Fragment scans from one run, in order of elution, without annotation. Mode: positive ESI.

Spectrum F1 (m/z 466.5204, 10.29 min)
MZ 129.985 INT 1.000
MZ 151.030 INT 0.839
MZ 193.162 INT 0.903
MZ 211.090 INT 0.726
MZ 320.106 INT 0.726
MZ 322.196 INT 0.871
MZ 329.182 INT 0.758
MZ 407.340 INT 0.920
MZ 423.070 INT 0.968
MZ 447.318 INT 0.742

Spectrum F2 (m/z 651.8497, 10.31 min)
MZ 158.964 INT 0.335
MZ 174.956 INT 0.149
MZ 226.953 INT 1.000
MZ 242.949 INT 0.176
MZ 243.944 INT 0.284
MZ 258.918 INT 0.154
MZ 283.266 INT 0.236
MZ 294.942 INT 0.222
MZ 446.905 INT 0.147
MZ 523.846 INT 0.198

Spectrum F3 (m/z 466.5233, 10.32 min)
MZ 123.938 INT 0.632
MZ 158.967 INT 0.592
MZ 177.013 INT 0.526
MZ 193.085 INT 0.566
MZ 198.961 INT 0.815
MZ 218.920 INT 0.592
MZ 226.958 INT 1.000
MZ 265.963 INT 0.645
MZ 460.117 INT 0.658
MZ 464.289 INT 0.605

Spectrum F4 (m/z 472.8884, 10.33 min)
MZ 132.989 INT 0.185
MZ 135.002 INT 0.264
MZ 200.953 INT 1.000
MZ 265.953 INT 0.168
MZ 336.926 INT 0.154
MZ 362.922 INT 0.143
MZ 407.225 INT 0.185
MZ 437.279 INT 0.162
MZ 441.768 INT 0.174
MZ 471.342 INT 0.207

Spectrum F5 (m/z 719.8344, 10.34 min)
MZ 226.952 INT 1.000
MZ 242.931 INT 0.185
MZ 243.945 INT 0.447
MZ 310.925 INT 0.296
MZ 362.928 INT 0.402
MZ 378.918 INT 0.450
MZ 379.911 INT 0.265
MZ 430.920 INT 0.222
MZ 446.901 INT 0.188
MZ 571.544 INT 0.191

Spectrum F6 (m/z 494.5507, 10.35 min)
MZ 150.127 INT 0.648
MZ 158.965 INT 1.000
MZ 207.154 INT 0.523
MZ 226.951 INT 1.000
MZ 235.135 INT 0.670
MZ 283.272 INT 0.614
MZ 314.877 INT 0.648
MZ 318.781 INT 0.534
MZ 436.189 INT 0.534
MZ 492.558 INT 0.920

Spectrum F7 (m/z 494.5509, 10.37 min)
MZ 158.967 INT 0.400
MZ 221.103 INT 0.444
MZ 226.951 INT 0.430
MZ 232.093 INT 0.370
MZ 270.311 INT 0.444
MZ 281.160 INT 0.393
MZ 293.179 INT 0.408
MZ 318.782 INT 0.356
MZ 335.220 INT 0.393
MZ 492.548 INT 1.000

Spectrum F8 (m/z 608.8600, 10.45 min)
MZ 135.057 INT 0.086
MZ 173.082 INT 0.094
MZ 197.076 INT 0.086
MZ 200.953 INT 1.000
MZ 226.950 INT 0.127
MZ 336.927 INT 0.332
MZ 355.296 INT 0.102
MZ 394.882 INT 0.092
MZ 444.931 INT 0.094
MZ 607.323 INT 0.123

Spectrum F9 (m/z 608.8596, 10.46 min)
MZ 158.961 INT 0.173
MZ 200.954 INT 1.000
MZ 226.953 INT 0.274
MZ 265.963 INT 0.182
MZ 283.265 INT 0.118
MZ 298.914 INT 0.120
MZ 312.832 INT 0.124
MZ 336.921 INT 0.118
MZ 605.403 INT 0.150
MZ 606.493 INT 0.117

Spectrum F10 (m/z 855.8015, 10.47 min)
MZ 226.950 INT 1.000
MZ 270.982 INT 0.210
MZ 362.928 INT 0.492
MZ 378.918 INT 0.233
MZ 430.911 INT 0.377
MZ 447.904 INT 0.420
MZ 515.892 INT 0.436
MZ 582.878 INT 0.279
MZ 608.892 INT 0.200
MZ 687.376 INT 0.200

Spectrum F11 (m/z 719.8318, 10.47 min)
MZ 218.929 INT 0.209
MZ 226.955 INT 1.000
MZ 311.926 INT 0.232
MZ 336.937 INT 0.244
MZ 362.922 INT 0.451
MZ 363.169 INT 0.244
MZ 378.908 INT 0.590
MZ 430.917 INT 0.552
MZ 448.250 INT 0.206
MZ 449.359 INT 0.206

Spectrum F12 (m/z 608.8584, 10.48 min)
MZ 158.965 INT 0.457
MZ 200.952 INT 0.911
MZ 226.951 INT 0.246
MZ 265.962 INT 0.291
MZ 270.976 INT 0.233
MZ 336.932 INT 1.000
MZ 337.935 INT 0.236
MZ 338.931 INT 0.214
MZ 362.928 INT 0.233
MZ 404.918 INT 0.642

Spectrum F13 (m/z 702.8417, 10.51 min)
MZ 158.969 INT 0.138
MZ 226.952 INT 1.000
MZ 227.953 INT 0.125
MZ 294.936 INT 0.142
MZ 362.926 INT 0.347
MZ 363.940 INT 0.066
MZ 407.233 INT 0.092
MZ 430.916 INT 0.096
MZ 568.849 INT 0.065
MZ 572.829 INT 0.066

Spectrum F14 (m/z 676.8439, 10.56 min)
MZ 129.990 INT 0.102
MZ 158.963 INT 0.138
MZ 200.953 INT 1.000
MZ 226.954 INT 0.215
MZ 265.968 INT 0.163
MZ 268.967 INT 0.138
MZ 270.982 INT 0.099
MZ 310.965 INT 0.094
MZ 336.930 INT 0.409
MZ 432.911 INT 0.100

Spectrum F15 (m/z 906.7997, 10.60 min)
MZ 158.966 INT 0.246
MZ 226.951 INT 0.746
MZ 294.939 INT 0.335
MZ 362.925 INT 0.458
MZ 430.912 INT 1.000
MZ 432.928 INT 0.179
MZ 472.918 INT 0.176
MZ 498.901 INT 0.654
MZ 566.879 INT 0.170
MZ 566.917 INT 0.380

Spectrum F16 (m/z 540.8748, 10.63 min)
MZ 133.083 INT 0.140
MZ 158.965 INT 0.131
MZ 190.093 INT 0.119
MZ 197.985 INT 0.150
MZ 200.952 INT 1.000
MZ 226.951 INT 0.329
MZ 310.965 INT 0.143
MZ 471.304 INT 0.131
MZ 497.312 INT 0.138
MZ 498.356 INT 0.140

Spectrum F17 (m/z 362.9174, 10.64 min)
MZ 90.977 INT 0.153
MZ 148.112 INT 0.203
MZ 158.965 INT 1.000
MZ 159.963 INT 0.163
MZ 161.058 INT 0.197
MZ 226.954 INT 0.424
MZ 230.062 INT 0.297
MZ 242.060 INT 0.223
MZ 361.150 INT 0.170
MZ 361.259 INT 0.197

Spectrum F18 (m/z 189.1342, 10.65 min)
MZ 120.082 INT 0.125
MZ 134.097 INT 1.000
MZ 144.083 INT 0.112
MZ 148.111 INT 0.173
MZ 149.117 INT 0.388
MZ 159.095 INT 0.213
MZ 161.123 INT 0.104
MZ 173.100 INT 0.131
MZ 174.111 INT 0.209
MZ 175.125 INT 0.125

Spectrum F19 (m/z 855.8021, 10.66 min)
MZ 158.966 INT 0.221
MZ 200.945 INT 0.200
MZ 226.952 INT 1.000
MZ 243.939 INT 0.367
MZ 362.930 INT 0.319
MZ 378.914 INT 0.224
MZ 379.904 INT 0.188
MZ 430.914 INT 0.248
MZ 496.568 INT 0.188
MZ 602.473 INT 0.194

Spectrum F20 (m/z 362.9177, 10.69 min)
MZ 90.975 INT 0.458
MZ 123.081 INT 0.203
MZ 149.123 INT 0.184
MZ 158.965 INT 1.000
MZ 167.992 INT 0.242
MZ 215.041 INT 0.174
MZ 226.957 INT 0.364
MZ 232.059 INT 0.190
MZ 233.118 INT 0.171
MZ 361.157 INT 0.184

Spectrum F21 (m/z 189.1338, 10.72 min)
MZ 92.050 INT 0.122
MZ 129.964 INT 0.112
MZ 132.075 INT 0.132
MZ 134.098 INT 1.000
MZ 148.116 INT 0.136
MZ 149.120 INT 0.297
MZ 150.124 INT 0.110
MZ 172.105 INT 0.126
MZ 173.112 INT 0.106
MZ 174.128 INT 0.108

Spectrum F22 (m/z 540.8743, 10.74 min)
MZ 135.001 INT 0.282
MZ 166.066 INT 0.152
MZ 197.977 INT 0.203
MZ 200.953 INT 1.000
MZ 226.951 INT 0.350
MZ 262.256 INT 0.163
MZ 267.158 INT 0.149
MZ 298.913 INT 0.149
MZ 501.270 INT 0.154
MZ 502.491 INT 0.182

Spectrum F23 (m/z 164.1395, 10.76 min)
MZ 91.054 INT 0.109
MZ 118.063 INT 0.066
MZ 120.082 INT 0.176
MZ 134.097 INT 0.945
MZ 135.105 INT 1.000
MZ 136.107 INT 0.196
MZ 146.097 INT 0.108
MZ 148.115 INT 0.168
MZ 149.121 INT 0.255
MZ 150.117 INT 0.091

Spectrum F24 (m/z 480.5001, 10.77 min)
MZ 247.137 INT 0.481
MZ 249.156 INT 1.000
MZ 250.156 INT 0.451
MZ 256.266 INT 0.520
MZ 257.103 INT 0.471
MZ 271.319 INT 0.441
MZ 279.147 INT 0.539
MZ 443.246 INT 0.451
MZ 477.160 INT 0.431
MZ 478.491 INT 0.569

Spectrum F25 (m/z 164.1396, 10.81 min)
MZ 59.084 INT 0.085
MZ 94.069 INT 0.088
MZ 106.067 INT 0.211
MZ 122.093 INT 0.088
MZ 134.097 INT 1.000
MZ 135.105 INT 0.782
MZ 136.110 INT 0.133
MZ 146.097 INT 0.110
MZ 148.113 INT 0.344
MZ 149.120 INT 0.203

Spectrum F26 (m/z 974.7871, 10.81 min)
MZ 158.964 INT 0.238
MZ 226.950 INT 1.000
MZ 289.107 INT 0.168
MZ 326.891 INT 0.193
MZ 362.927 INT 0.437
MZ 430.916 INT 0.849
MZ 494.566 INT 0.260
MZ 498.899 INT 0.386
MZ 566.891 INT 0.644
MZ 634.886 INT 0.319

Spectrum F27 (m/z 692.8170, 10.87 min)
MZ 216.919 INT 0.185
MZ 226.952 INT 1.000
MZ 239.167 INT 0.179
MZ 284.913 INT 0.221
MZ 294.940 INT 0.188
MZ 352.898 INT 0.941
MZ 362.923 INT 0.344
MZ 420.881 INT 0.312
MZ 421.921 INT 0.282
MZ 488.880 INT 0.282

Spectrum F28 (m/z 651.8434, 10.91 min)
MZ 135.002 INT 0.145
MZ 158.964 INT 0.450
MZ 226.951 INT 1.000
MZ 242.937 INT 0.150
MZ 243.944 INT 0.383
MZ 360.177 INT 0.174
MZ 376.188 INT 0.153
MZ 378.910 INT 0.214
MZ 584.311 INT 0.158
MZ 649.487 INT 0.158

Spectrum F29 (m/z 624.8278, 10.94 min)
MZ 158.967 INT 0.276
MZ 159.966 INT 0.163
MZ 191.931 INT 0.160
MZ 200.955 INT 0.263
MZ 226.955 INT 1.000
MZ 294.942 INT 0.172
MZ 353.898 INT 0.176
MZ 357.141 INT 0.176
MZ 559.250 INT 0.213
MZ 621.546 INT 0.163

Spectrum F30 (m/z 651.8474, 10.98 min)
MZ 158.967 INT 0.369
MZ 200.954 INT 0.130
MZ 226.952 INT 1.000
MZ 242.913 INT 0.141
MZ 243.942 INT 0.243
MZ 294.940 INT 0.128
MZ 391.143 INT 0.135
MZ 448.133 INT 0.143
MZ 613.604 INT 0.130
MZ 648.557 INT 0.152

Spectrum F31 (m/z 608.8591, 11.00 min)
MZ 200.953 INT 0.583
MZ 226.954 INT 0.641
MZ 245.112 INT 0.976
MZ 265.964 INT 0.203
MZ 268.958 INT 0.210
MZ 301.217 INT 0.207
MZ 336.927 INT 1.000
MZ 337.943 INT 0.200
MZ 404.912 INT 0.498
MZ 472.902 INT 0.281

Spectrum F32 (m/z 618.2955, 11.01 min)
MZ 315.055 INT 0.182
MZ 333.074 INT 0.160
MZ 335.070 INT 0.100
MZ 336.930 INT 0.077
MZ 521.228 INT 1.000
MZ 522.230 INT 0.319
MZ 523.225 INT 0.330
MZ 524.207 INT 0.080
MZ 577.294 INT 0.134
MZ 580.279 INT 0.100

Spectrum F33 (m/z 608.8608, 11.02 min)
MZ 129.989 INT 0.166
MZ 135.002 INT 0.096
MZ 158.961 INT 0.156
MZ 200.952 INT 1.000
MZ 226.951 INT 0.246
MZ 245.113 INT 0.140
MZ 249.108 INT 0.088
MZ 262.134 INT 0.089
MZ 265.957 INT 0.174
MZ 268.955 INT 0.099

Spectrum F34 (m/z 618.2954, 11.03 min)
MZ 218.926 INT 0.115
MZ 226.954 INT 0.331
MZ 276.931 INT 0.134
MZ 280.982 INT 0.132
MZ 333.070 INT 0.159
MZ 335.061 INT 0.134
MZ 521.222 INT 1.000
MZ 522.224 INT 0.187
MZ 523.224 INT 0.270
MZ 524.217 INT 0.117

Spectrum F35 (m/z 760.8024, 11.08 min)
MZ 226.951 INT 1.000
MZ 352.896 INT 0.446
MZ 420.890 INT 0.359
MZ 422.867 INT 0.235
MZ 430.914 INT 0.228
MZ 488.872 INT 0.366
MZ 494.560 INT 0.335
MZ 556.865 INT 0.315
MZ 624.846 INT 0.258
MZ 676.877 INT 0.248

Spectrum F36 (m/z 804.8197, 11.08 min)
MZ 158.966 INT 0.358
MZ 226.950 INT 1.000
MZ 294.937 INT 0.410
MZ 362.925 INT 0.385
MZ 394.889 INT 0.299
MZ 430.910 INT 0.521
MZ 431.918 INT 0.194
MZ 464.917 INT 0.253
MZ 599.280 INT 0.205
MZ 760.797 INT 0.191

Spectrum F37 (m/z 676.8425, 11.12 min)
MZ 129.995 INT 0.181
MZ 200.953 INT 1.000
MZ 226.956 INT 0.596
MZ 243.942 INT 0.186
MZ 265.970 INT 0.368
MZ 270.980 INT 0.255
MZ 311.926 INT 0.245
MZ 336.929 INT 0.544
MZ 362.931 INT 0.218
MZ 404.940 INT 0.262

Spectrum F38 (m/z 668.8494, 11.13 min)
MZ 107.968 INT 0.214
MZ 158.966 INT 0.273
MZ 200.949 INT 0.357
MZ 226.953 INT 1.000
MZ 227.965 INT 0.195
MZ 252.127 INT 0.185
MZ 265.957 INT 0.305
MZ 298.914 INT 0.214
MZ 362.924 INT 0.367
MZ 368.892 INT 0.244

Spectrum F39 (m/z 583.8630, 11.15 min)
MZ 129.987 INT 0.205
MZ 158.968 INT 0.298
MZ 226.955 INT 1.000
MZ 242.929 INT 0.377
MZ 243.932 INT 0.257
MZ 243.955 INT 0.298
MZ 244.959 INT 0.226
MZ 244.979 INT 0.325
MZ 271.134 INT 0.209
MZ 311.118 INT 0.209

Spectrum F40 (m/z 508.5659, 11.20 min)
MZ 124.989 INT 0.763
MZ 173.014 INT 0.778
MZ 200.954 INT 0.847
MZ 219.142 INT 0.694
MZ 238.947 INT 1.000
MZ 238.990 INT 0.736
MZ 371.166 INT 0.708
MZ 372.175 INT 0.791
MZ 379.173 INT 0.750
MZ 443.256 INT 0.889

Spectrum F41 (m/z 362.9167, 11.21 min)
MZ 90.978 INT 0.271
MZ 155.813 INT 0.326
MZ 158.966 INT 1.000
MZ 226.950 INT 0.352
MZ 232.061 INT 0.254
MZ 240.060 INT 0.220
MZ 243.054 INT 0.216
MZ 243.162 INT 0.267
MZ 254.085 INT 0.271
MZ 271.098 INT 0.229

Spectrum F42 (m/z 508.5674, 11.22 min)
MZ 90.976 INT 0.922
MZ 135.008 INT 0.875
MZ 158.969 INT 0.937
MZ 170.969 INT 0.734
MZ 200.952 INT 0.843
MZ 214.110 INT 0.750
MZ 223.096 INT 0.812
MZ 234.121 INT 0.859
MZ 242.288 INT 1.000
MZ 272.900 INT 0.766

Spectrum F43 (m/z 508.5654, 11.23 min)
MZ 107.969 INT 0.731
MZ 165.087 INT 0.641
MZ 200.958 INT 0.615
MZ 226.956 INT 1.000
MZ 242.278 INT 0.679
MZ 249.157 INT 0.705
MZ 303.124 INT 0.692
MZ 307.157 INT 0.782
MZ 341.153 INT 0.654
MZ 506.339 INT 0.641

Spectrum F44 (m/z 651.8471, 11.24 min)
MZ 140.959 INT 0.160
MZ 158.970 INT 0.382
MZ 200.951 INT 0.349
MZ 226.954 INT 1.000
MZ 243.950 INT 0.351
MZ 311.136 INT 0.155
MZ 313.045 INT 0.178
MZ 401.951 INT 0.160
MZ 472.916 INT 0.178
MZ 649.449 INT 0.238

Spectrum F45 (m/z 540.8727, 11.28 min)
MZ 106.949 INT 0.126
MZ 158.966 INT 0.124
MZ 163.944 INT 0.118
MZ 195.108 INT 0.120
MZ 200.956 INT 1.000
MZ 226.960 INT 0.168
MZ 230.932 INT 0.134
MZ 294.942 INT 0.128
MZ 366.936 INT 0.128
MZ 504.315 INT 0.126

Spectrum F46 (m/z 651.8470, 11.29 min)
MZ 216.922 INT 0.194
MZ 226.952 INT 1.000
MZ 254.956 INT 0.226
MZ 294.942 INT 0.287
MZ 336.928 INT 0.240
MZ 373.234 INT 0.211
MZ 378.923 INT 0.211
MZ 379.914 INT 0.182
MZ 624.040 INT 0.199
MZ 649.461 INT 0.267

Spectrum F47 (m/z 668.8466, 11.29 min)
MZ 226.956 INT 1.000
MZ 243.948 INT 0.282
MZ 253.151 INT 0.203
MZ 294.945 INT 0.402
MZ 362.934 INT 0.411
MZ 381.317 INT 0.199
MZ 430.909 INT 0.459
MZ 498.899 INT 0.240
MZ 598.383 INT 0.222
MZ 634.880 INT 0.247

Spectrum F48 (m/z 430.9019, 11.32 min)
MZ 90.978 INT 0.090
MZ 158.965 INT 1.000
MZ 159.963 INT 0.085
MZ 161.027 INT 0.090
MZ 173.121 INT 0.099
MZ 226.952 INT 0.638
MZ 229.957 INT 0.101
MZ 257.195 INT 0.095
MZ 311.302 INT 0.104
MZ 428.323 INT 0.085

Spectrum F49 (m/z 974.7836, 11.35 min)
MZ 226.952 INT 0.878
MZ 294.939 INT 0.304
MZ 362.924 INT 0.415
MZ 430.908 INT 0.716
MZ 498.895 INT 0.922
MZ 517.190 INT 0.183
MZ 566.888 INT 1.000
MZ 566.933 INT 0.383
MZ 634.870 INT 0.241
MZ 702.860 INT 0.461

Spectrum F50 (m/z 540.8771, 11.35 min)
MZ 129.985 INT 0.160
MZ 132.993 INT 0.190
MZ 200.953 INT 1.000
MZ 226.949 INT 0.172
MZ 230.935 INT 0.148
MZ 235.137 INT 0.220
MZ 336.929 INT 0.208
MZ 394.308 INT 0.169
MZ 493.313 INT 0.148
MZ 539.337 INT 0.148

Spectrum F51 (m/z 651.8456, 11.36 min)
MZ 158.963 INT 0.272
MZ 174.951 INT 0.167
MZ 226.951 INT 1.000
MZ 227.951 INT 0.141
MZ 242.922 INT 0.182
MZ 243.941 INT 0.284
MZ 311.925 INT 0.192
MZ 312.947 INT 0.136
MZ 611.498 INT 0.151
MZ 641.136 INT 0.148

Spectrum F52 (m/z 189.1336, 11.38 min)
MZ 91.053 INT 0.145
MZ 119.070 INT 0.131
MZ 121.089 INT 0.134
MZ 134.096 INT 1.000
MZ 135.100 INT 0.423
MZ 148.116 INT 0.201
MZ 149.121 INT 0.699
MZ 157.094 INT 0.136
MZ 159.093 INT 0.178
MZ 174.130 INT 0.164

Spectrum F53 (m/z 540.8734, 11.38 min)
MZ 135.003 INT 0.400
MZ 158.964 INT 0.126
MZ 163.069 INT 0.111
MZ 200.952 INT 1.000
MZ 219.948 INT 0.147
MZ 226.952 INT 0.419
MZ 265.109 INT 0.154
MZ 293.160 INT 0.161
MZ 336.929 INT 0.116
MZ 481.039 INT 0.111

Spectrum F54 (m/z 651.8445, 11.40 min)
MZ 135.003 INT 0.219
MZ 158.962 INT 0.410
MZ 226.952 INT 1.000
MZ 242.925 INT 0.323
MZ 243.938 INT 0.462
MZ 281.135 INT 0.222
MZ 293.146 INT 0.240
MZ 334.959 INT 0.323
MZ 336.935 INT 0.212
MZ 404.934 INT 0.299

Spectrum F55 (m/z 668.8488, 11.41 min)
MZ 226.949 INT 1.000
MZ 227.944 INT 0.189
MZ 243.938 INT 0.212
MZ 358.197 INT 0.149
MZ 362.923 INT 0.321
MZ 363.933 INT 0.266
MZ 393.893 INT 0.166
MZ 393.940 INT 0.158
MZ 430.915 INT 0.358
MZ 498.893 INT 0.255

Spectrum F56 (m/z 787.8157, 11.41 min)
MZ 226.952 INT 1.000
MZ 243.939 INT 0.233
MZ 265.955 INT 0.219
MZ 311.930 INT 0.276
MZ 362.920 INT 0.602
MZ 379.920 INT 0.206
MZ 380.908 INT 0.528
MZ 530.435 INT 0.243
MZ 592.808 INT 0.206
MZ 785.629 INT 0.269

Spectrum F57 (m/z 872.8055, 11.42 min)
MZ 226.954 INT 1.000
MZ 227.956 INT 0.255
MZ 237.104 INT 0.187
MZ 265.965 INT 0.184
MZ 319.154 INT 0.203
MZ 362.930 INT 0.414
MZ 430.917 INT 0.316
MZ 566.898 INT 0.261
MZ 598.849 INT 0.193
MZ 702.887 INT 0.184

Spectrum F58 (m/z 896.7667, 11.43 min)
MZ 226.953 INT 1.000
MZ 243.937 INT 0.195
MZ 336.941 INT 0.198
MZ 362.928 INT 0.292
MZ 420.898 INT 0.215
MZ 422.876 INT 0.195
MZ 430.916 INT 0.336
MZ 447.905 INT 0.177
MZ 608.857 INT 0.260
MZ 624.844 INT 0.260

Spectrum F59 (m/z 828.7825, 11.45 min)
MZ 219.144 INT 0.176
MZ 226.955 INT 1.000
MZ 352.906 INT 0.199
MZ 362.931 INT 0.213
MZ 404.912 INT 0.244
MZ 422.863 INT 0.162
MZ 422.897 INT 0.165
MZ 441.889 INT 0.165
MZ 540.888 INT 0.256
MZ 605.902 INT 0.176

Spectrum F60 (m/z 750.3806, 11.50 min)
MZ 107.970 INT 0.098
MZ 158.963 INT 0.146
MZ 200.952 INT 0.103
MZ 226.947 INT 0.141
MZ 411.185 INT 0.087
MZ 430.904 INT 0.117
MZ 604.666 INT 0.114
MZ 709.376 INT 1.000
MZ 710.384 INT 0.397
MZ 711.376 INT 0.460

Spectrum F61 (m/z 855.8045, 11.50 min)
MZ 226.950 INT 1.000
MZ 294.939 INT 0.251
MZ 311.923 INT 0.257
MZ 336.920 INT 0.275
MZ 378.922 INT 0.275
MZ 430.916 INT 0.831
MZ 447.908 INT 0.356
MZ 514.874 INT 0.248
MZ 583.883 INT 0.272
MZ 734.827 INT 0.251

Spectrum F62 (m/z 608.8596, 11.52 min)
MZ 134.999 INT 0.177
MZ 200.952 INT 1.000
MZ 200.985 INT 0.100
MZ 226.950 INT 0.116
MZ 245.027 INT 0.111
MZ 265.957 INT 0.247
MZ 268.949 INT 0.095
MZ 336.927 INT 0.254
MZ 337.929 INT 0.112
MZ 362.945 INT 0.100

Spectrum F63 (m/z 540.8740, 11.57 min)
MZ 129.990 INT 0.146
MZ 132.983 INT 0.139
MZ 135.003 INT 0.158
MZ 158.963 INT 0.115
MZ 200.953 INT 1.000
MZ 201.949 INT 0.103
MZ 223.093 INT 0.100
MZ 226.954 INT 0.132
MZ 269.939 INT 0.141
MZ 277.137 INT 0.122

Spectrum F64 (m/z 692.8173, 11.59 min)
MZ 158.963 INT 0.389
MZ 216.923 INT 0.295
MZ 218.924 INT 0.467
MZ 226.954 INT 1.000
MZ 298.942 INT 0.198
MZ 312.136 INT 0.219
MZ 393.310 INT 0.201
MZ 404.911 INT 0.235
MZ 431.150 INT 0.198
MZ 645.494 INT 0.188

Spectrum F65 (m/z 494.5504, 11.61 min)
MZ 158.967 INT 0.591
MZ 188.872 INT 0.484
MZ 226.955 INT 0.409
MZ 232.934 INT 0.451
MZ 281.100 INT 0.527
MZ 293.182 INT 1.000
MZ 357.040 INT 0.538
MZ 407.242 INT 0.817
MZ 425.249 INT 0.570
MZ 492.290 INT 0.570

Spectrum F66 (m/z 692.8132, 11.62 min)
MZ 158.963 INT 0.245
MZ 200.952 INT 0.167
MZ 216.929 INT 0.284
MZ 226.954 INT 1.000
MZ 268.941 INT 0.107
MZ 362.926 INT 0.163
MZ 421.883 INT 0.207
MZ 541.894 INT 0.129
MZ 608.886 INT 0.143
MZ 690.506 INT 0.165

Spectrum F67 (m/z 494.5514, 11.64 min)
MZ 90.977 INT 0.510
MZ 107.964 INT 0.625
MZ 158.961 INT 0.594
MZ 169.034 INT 0.563
MZ 226.951 INT 0.510
MZ 247.127 INT 0.479
MZ 270.313 INT 0.531
MZ 357.150 INT 1.000
MZ 382.301 INT 0.479
MZ 465.326 INT 0.469

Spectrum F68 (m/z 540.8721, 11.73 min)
MZ 135.002 INT 0.126
MZ 158.966 INT 0.203
MZ 162.945 INT 0.135
MZ 197.976 INT 0.175
MZ 200.954 INT 1.000
MZ 226.952 INT 0.346
MZ 243.938 INT 0.154
MZ 265.968 INT 0.145
MZ 268.103 INT 0.126
MZ 510.354 INT 0.129

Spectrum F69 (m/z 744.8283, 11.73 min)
MZ 200.952 INT 0.299
MZ 226.953 INT 1.000
MZ 265.964 INT 0.338
MZ 336.929 INT 0.725
MZ 401.943 INT 0.228
MZ 404.914 INT 0.374
MZ 430.916 INT 0.377
MZ 469.929 INT 0.449
MZ 472.902 INT 0.994
MZ 540.894 INT 0.389

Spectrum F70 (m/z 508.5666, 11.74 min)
MZ 140.961 INT 0.699
MZ 174.959 INT 0.616
MZ 226.954 INT 1.000
MZ 254.252 INT 0.781
MZ 271.323 INT 0.767
MZ 338.921 INT 0.740
MZ 351.212 INT 0.712
MZ 371.158 INT 0.918
MZ 447.232 INT 0.795
MZ 506.338 INT 0.657

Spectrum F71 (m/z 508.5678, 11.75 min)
MZ 158.965 INT 1.000
MZ 159.966 INT 0.671
MZ 169.001 INT 0.757
MZ 255.074 INT 0.772
MZ 284.332 INT 0.729
MZ 334.804 INT 0.729
MZ 357.156 INT 0.815
MZ 364.224 INT 0.714
MZ 371.154 INT 0.843
MZ 394.092 INT 0.957

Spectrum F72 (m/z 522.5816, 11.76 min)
MZ 158.961 INT 0.276
MZ 200.957 INT 0.393
MZ 225.076 INT 0.331
MZ 226.953 INT 0.772
MZ 251.003 INT 0.393
MZ 270.900 INT 0.352
MZ 298.921 INT 0.345
MZ 362.865 INT 0.379
MZ 369.247 INT 0.283
MZ 520.574 INT 1.000

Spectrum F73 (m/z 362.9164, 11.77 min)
MZ 90.976 INT 0.285
MZ 109.099 INT 0.141
MZ 129.070 INT 0.116
MZ 158.965 INT 1.000
MZ 159.971 INT 0.151
MZ 210.037 INT 0.164
MZ 226.953 INT 0.280
MZ 232.059 INT 0.131
MZ 240.057 INT 0.121
MZ 249.159 INT 0.124

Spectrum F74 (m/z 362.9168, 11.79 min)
MZ 90.976 INT 0.192
MZ 158.965 INT 1.000
MZ 195.001 INT 0.209
MZ 226.952 INT 0.331
MZ 230.060 INT 0.303
MZ 231.069 INT 0.199
MZ 241.065 INT 0.188
MZ 289.707 INT 0.209
MZ 303.276 INT 0.188
MZ 361.196 INT 0.185

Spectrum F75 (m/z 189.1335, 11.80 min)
MZ 106.065 INT 0.202
MZ 106.907 INT 0.156
MZ 117.062 INT 0.159
MZ 134.097 INT 1.000
MZ 135.100 INT 0.244
MZ 148.111 INT 0.151
MZ 149.121 INT 0.480
MZ 150.124 INT 0.162
MZ 172.112 INT 0.170
MZ 174.119 INT 0.165

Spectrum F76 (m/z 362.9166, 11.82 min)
MZ 90.975 INT 0.146
MZ 119.088 INT 0.136
MZ 158.964 INT 1.000
MZ 173.064 INT 0.175
MZ 226.949 INT 0.455
MZ 230.066 INT 0.154
MZ 232.063 INT 0.149
MZ 240.066 INT 0.133
MZ 241.060 INT 0.170
MZ 308.246 INT 0.138

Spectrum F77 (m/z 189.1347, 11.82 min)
MZ 106.905 INT 0.158
MZ 134.095 INT 1.000
MZ 135.101 INT 0.177
MZ 149.122 INT 0.259
MZ 150.124 INT 0.193
MZ 158.099 INT 0.120
MZ 160.111 INT 0.136
MZ 173.108 INT 0.567
MZ 174.114 INT 0.134
MZ 174.133 INT 0.165

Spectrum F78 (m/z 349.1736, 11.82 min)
MZ 135.107 INT 0.639
MZ 139.070 INT 1.000
MZ 164.933 INT 0.672
MZ 230.148 INT 0.803

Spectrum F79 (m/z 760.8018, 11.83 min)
MZ 158.967 INT 0.303
MZ 226.952 INT 1.000
MZ 265.961 INT 0.299
MZ 294.942 INT 0.303
MZ 336.932 INT 0.306
MZ 352.901 INT 0.551
MZ 354.898 INT 0.218
MZ 411.192 INT 0.211
MZ 422.878 INT 0.262
MZ 430.919 INT 0.292

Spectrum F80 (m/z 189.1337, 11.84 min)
MZ 128.962 INT 0.178
MZ 134.098 INT 0.740
MZ 135.099 INT 0.349
MZ 144.071 INT 0.181
MZ 146.058 INT 0.200
MZ 149.121 INT 1.000
MZ 159.090 INT 0.171
MZ 174.118 INT 0.200
MZ 175.114 INT 0.181
MZ 175.135 INT 0.187

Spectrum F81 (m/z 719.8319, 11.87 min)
MZ 158.966 INT 0.135
MZ 226.952 INT 1.000
MZ 243.945 INT 0.241
MZ 294.942 INT 0.211
MZ 362.930 INT 0.195
MZ 378.914 INT 0.151
MZ 430.905 INT 0.158
MZ 447.904 INT 0.138
MZ 469.915 INT 0.149
MZ 607.382 INT 0.193

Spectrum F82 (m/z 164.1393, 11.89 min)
MZ 120.082 INT 0.185
MZ 121.087 INT 0.116
MZ 122.086 INT 0.107
MZ 131.088 INT 0.080
MZ 134.097 INT 0.914
MZ 135.104 INT 1.000
MZ 136.108 INT 0.197
MZ 146.099 INT 0.145
MZ 148.113 INT 0.328
MZ 149.117 INT 0.196

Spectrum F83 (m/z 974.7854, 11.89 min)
MZ 226.953 INT 0.496
MZ 362.925 INT 0.644
MZ 430.912 INT 1.000
MZ 498.899 INT 0.434
MZ 501.984 INT 0.198
MZ 566.895 INT 0.434
MZ 634.872 INT 0.276
MZ 635.895 INT 0.231
MZ 702.872 INT 0.233
MZ 820.783 INT 0.165

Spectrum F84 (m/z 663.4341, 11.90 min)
MZ 129.985 INT 0.138
MZ 158.964 INT 0.146
MZ 226.950 INT 0.180
MZ 495.266 INT 0.436
MZ 496.266 INT 0.244
MZ 551.325 INT 0.934
MZ 552.335 INT 0.490
MZ 553.335 INT 0.228
MZ 607.390 INT 1.000
MZ 608.391 INT 0.230

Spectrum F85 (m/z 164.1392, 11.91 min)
MZ 108.076 INT 0.080
MZ 120.081 INT 0.151
MZ 121.090 INT 0.080
MZ 130.069 INT 0.068
MZ 132.078 INT 0.053
MZ 134.097 INT 0.586
MZ 135.104 INT 1.000
MZ 146.101 INT 0.066
MZ 148.112 INT 0.125
MZ 149.121 INT 0.243

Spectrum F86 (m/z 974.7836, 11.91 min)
MZ 226.952 INT 0.667
MZ 309.125 INT 0.174
MZ 311.148 INT 0.254
MZ 362.930 INT 0.676
MZ 430.912 INT 1.000
MZ 498.901 INT 0.415
MZ 566.886 INT 0.593
MZ 567.883 INT 0.196
MZ 634.884 INT 0.283
MZ 702.857 INT 0.183

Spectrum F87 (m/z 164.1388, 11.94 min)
MZ 115.058 INT 0.112
MZ 120.082 INT 0.110
MZ 121.088 INT 0.127
MZ 132.086 INT 0.082
MZ 134.097 INT 0.656
MZ 135.105 INT 1.000
MZ 136.108 INT 0.126
MZ 148.115 INT 0.250
MZ 149.119 INT 0.207
MZ 164.142 INT 0.114

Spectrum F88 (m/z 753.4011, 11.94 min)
MZ 226.948 INT 0.475
MZ 321.869 INT 0.143
MZ 342.867 INT 0.141
MZ 430.911 INT 0.205
MZ 685.435 INT 1.000
MZ 686.436 INT 0.673
MZ 687.398 INT 0.152
MZ 695.446 INT 0.150
MZ 710.369 INT 0.164
MZ 711.396 INT 0.171

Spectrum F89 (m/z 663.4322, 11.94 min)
MZ 226.952 INT 0.580
MZ 439.204 INT 0.193
MZ 495.263 INT 0.495
MZ 496.266 INT 0.224
MZ 551.324 INT 0.489
MZ 552.338 INT 0.321
MZ 607.394 INT 1.000
MZ 609.394 INT 0.196
MZ 661.525 INT 0.184
MZ 663.426 INT 0.336

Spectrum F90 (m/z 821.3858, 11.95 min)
MZ 158.963 INT 0.374
MZ 226.953 INT 0.316
MZ 276.937 INT 0.187
MZ 352.891 INT 0.371
MZ 362.939 INT 0.287
MZ 430.924 INT 0.323
MZ 479.864 INT 0.210
MZ 575.271 INT 0.190
MZ 685.435 INT 1.000
MZ 686.439 INT 0.758

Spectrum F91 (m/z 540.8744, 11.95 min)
MZ 129.988 INT 0.152
MZ 135.003 INT 0.300
MZ 158.967 INT 0.251
MZ 200.952 INT 1.000
MZ 202.951 INT 0.149
MZ 226.954 INT 0.418
MZ 267.976 INT 0.177
MZ 283.299 INT 0.158
MZ 404.143 INT 0.161
MZ 539.187 INT 0.167

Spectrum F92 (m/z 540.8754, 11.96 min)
MZ 129.992 INT 0.108
MZ 132.966 INT 0.125
MZ 133.989 INT 0.125
MZ 136.003 INT 0.104
MZ 158.961 INT 0.121
MZ 200.953 INT 1.000
MZ 226.948 INT 0.178
MZ 282.278 INT 0.110
MZ 300.950 INT 0.123
MZ 339.150 INT 0.115

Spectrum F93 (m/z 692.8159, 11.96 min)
MZ 200.951 INT 0.200
MZ 216.926 INT 0.257
MZ 218.916 INT 0.158
MZ 226.952 INT 1.000
MZ 227.959 INT 0.145
MZ 294.949 INT 0.149
MZ 356.990 INT 0.152
MZ 362.926 INT 0.158
MZ 430.918 INT 0.193
MZ 547.349 INT 0.156

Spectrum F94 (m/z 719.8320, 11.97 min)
MZ 158.963 INT 0.178
MZ 159.968 INT 0.178
MZ 226.953 INT 1.000
MZ 242.930 INT 0.204
MZ 242.938 INT 0.181
MZ 243.939 INT 0.287
MZ 294.939 INT 0.267
MZ 311.927 INT 0.207
MZ 362.938 INT 0.216
MZ 717.224 INT 0.190

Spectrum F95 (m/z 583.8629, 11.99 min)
MZ 151.147 INT 0.186
MZ 200.952 INT 0.169
MZ 218.920 INT 0.171
MZ 226.951 INT 1.000
MZ 240.119 INT 0.163
MZ 242.925 INT 0.383
MZ 265.966 INT 0.163
MZ 294.959 INT 0.191
MZ 311.929 INT 0.229
MZ 379.916 INT 0.323

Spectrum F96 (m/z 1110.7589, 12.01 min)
MZ 226.952 INT 1.000
MZ 270.975 INT 0.246
MZ 362.932 INT 0.351
MZ 430.921 INT 0.258
MZ 498.904 INT 0.307
MZ 702.868 INT 0.383
MZ 770.853 INT 0.441
MZ 838.834 INT 0.238
MZ 869.353 INT 0.209
MZ 906.784 INT 0.275

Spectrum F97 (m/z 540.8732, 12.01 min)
MZ 90.973 INT 0.154
MZ 129.995 INT 0.163
MZ 132.984 INT 0.176
MZ 197.974 INT 0.201
MZ 200.953 INT 1.000
MZ 218.926 INT 0.149
MZ 226.955 INT 0.192
MZ 253.139 INT 0.157
MZ 265.960 INT 0.154
MZ 539.331 INT 0.149

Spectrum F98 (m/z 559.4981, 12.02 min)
MZ 134.944 INT 0.443
MZ 191.071 INT 0.450
MZ 216.923 INT 1.000
MZ 217.938 INT 0.407
MZ 218.927 INT 0.578
MZ 226.954 INT 0.893
MZ 307.155 INT 0.421
MZ 357.159 INT 0.364
MZ 366.898 INT 0.607
MZ 542.875 INT 0.479

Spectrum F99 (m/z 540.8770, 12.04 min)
MZ 132.984 INT 0.099
MZ 158.964 INT 0.116
MZ 159.976 INT 0.101
MZ 200.954 INT 1.000
MZ 202.962 INT 0.126
MZ 226.955 INT 0.281
MZ 248.924 INT 0.094
MZ 265.960 INT 0.191
MZ 271.986 INT 0.109
MZ 539.333 INT 0.099

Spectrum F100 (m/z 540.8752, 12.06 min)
MZ 129.986 INT 0.109
MZ 135.004 INT 0.197
MZ 158.964 INT 0.114
MZ 197.975 INT 0.103
MZ 200.953 INT 1.000
MZ 226.953 INT 0.308
MZ 265.960 INT 0.216
MZ 336.932 INT 0.363
MZ 337.936 INT 0.120
MZ 539.354 INT 0.159

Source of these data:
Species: Acropora yongei
Instrument: maXis
Method: C18 UPLC, positive ESI, maXis Q-TOF
Extract: 70% methanol
Material: coral tissue extract
Study: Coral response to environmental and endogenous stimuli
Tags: coral, bleaching, growth, ontogeny
